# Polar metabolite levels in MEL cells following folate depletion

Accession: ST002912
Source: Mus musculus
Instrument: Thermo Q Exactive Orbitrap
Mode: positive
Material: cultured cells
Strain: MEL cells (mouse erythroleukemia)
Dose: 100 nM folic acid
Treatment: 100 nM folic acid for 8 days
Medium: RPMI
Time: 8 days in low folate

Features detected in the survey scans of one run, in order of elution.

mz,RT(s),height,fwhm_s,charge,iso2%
86.973,1158,6.7e4,6,-,-
340.715,1158,5.8e4,7,-,-
128.961,1159,4.6e5,13,-,-
111.092,1159,3.5e5,37,-,-
115.123,1159,3.2e5,38,-,-
308.885,1159,2.5e5,12,-,-
89.107,1159,2.0e5,24,-,-
480.821,1159,1.4e5,8,-,-
582.272,1159,1.2e5,14,-,-
549.367,1159,1.2e5,7,-,-
938.276,1159,1.2e5,6,-,-
254.932,1159,1.2e5,9,-,-
761.293,1159,1.1e5,6,-,-
275.061,1159,6.5e4,6,-,-
268.917,1159,6.2e4,6,-,-
312.907,1161,2.5e5,15,-,-
340.903,1161,1.4e5,11,-,-
172.133,1161,1.4e5,9,-,-
170.096,1161,1.3e5,10,-,-
551.340,1161,1.0e5,10,-,-
398.872,1161,6.4e4,3,-,-
414.269,1161,6.3e4,9,-,-
398.840,1161,5.9e4,3,-,-
394.365,1161,5.7e4,6,-,-
113.107,1162,5.7e5,38,-,-
234.077,1162,5.3e5,41,-,-
484.895,1162,5.2e5,41,-,-
72.081,1162,2.7e5,38,-,-
531.815,1162,1.5e5,6,-,-
279.159,1162,1.1e5,27,-,-
551.813,1162,1.0e5,7,-,-
418.871,1162,9.9e4,23,-,-
590.806,1162,9.5e4,9,-,-
104.070,1162,8.5e4,11,-,-
528.835,1162,6.9e4,6,-,-
206.943,1164,2.7e5,20,-,-
162.953,1164,1.9e5,26,-,-
102.128,1164,1.2e5,10,-,-
119.089,1164,1.2e5,11,-,-
433.331,1164,1.1e5,20,-,-
